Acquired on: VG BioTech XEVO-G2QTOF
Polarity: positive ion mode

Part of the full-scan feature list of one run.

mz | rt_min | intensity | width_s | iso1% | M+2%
110.008 | 0.74 | 9.7e2 | 5 | - | -
66.020 | 0.74 | 8.9e1 | 6 | - | -
142.124 | 0.99 | 3.2e2 | 6 | - | -
201.962 | 1.51 | 1.7e2 | 7 | - | -
163.038 | 3.08 | 1.1e3 | 9 | - | -
763.108 | 3.10 | 2.6e2 | 3 | - | -
932.231 | 3.80 | 1.3e2 | 2 | - | -
303.051 | 4.12 | 1.4e3 | 11 | - | -
835.249 | 4.46 | 5.6e1 | 2 | - | -
834.276 | 4.47 | 5.1e2 | 2 | - | -
836.279 | 4.47 | 9.9e1 | 2 | - | -
493.189 | 5.30 | 2.2e2 | 3 | - | -
511.198 | 5.36 | 3.0e2 | 5 | - | -
527.202 | 5.55 | 3.9e1 | 5 | - | -
531.209 | 5.87 | 2.2e2 | 3 | - | -
483.204 | 5.89 | 5.9e2 | 2 | 25 | -
530.220 | 5.90 | 1.1e2 | 4 | - | -
1137.349 | 5.91 | 3.9e2 | 3 | - | -
1021.356 | 5.91 | 1.2e2 | 4 | - | -
1137.388 | 5.92 | 2.0e2 | 4 | - | -
494.160 | 6.61 | 3.0e1 | 3 | - | -
494.198 | 6.62 | 9.9e1 | 2 | - | -
493.189 | 6.63 | 4.8e2 | 2 | - | -
494.206 | 6.63 | 1.2e2 | 2 | - | -
431.178 | 6.63 | 7.5e1 | 2 | - | -
142.125 | 11.17 | 9.0e1 | 5 | - | -
142.121 | 11.24 | 1.8e2 | 4 | - | -
142.125 | 11.50 | 8.0e1 | 7 | - | -
142.123 | 11.61 | 1.3e2 | 6 | - | -
142.125 | 11.69 | 7.8e1 | 6 | - | -
147.931 | 12.01 | 1.3e2 | 4 | - | -
108.903 | 12.07 | 5.8e1 | 7 | - | -
147.931 | 12.50 | 1.4e2 | 6 | - | -
149.929 | 12.61 | 2.3e2 | 6 | - | -
106.905 | 12.64 | 9.5e1 | 5 | - | -
147.935 | 12.67 | 8.3e1 | 4 | - | -
97.968 | 13.12 | 1.2e2 | 14 | - | -
113.966 | 13.59 | 3.1e1 | 3 | - | -
97.969 | 13.68 | 9.6e1 | 8 | - | -
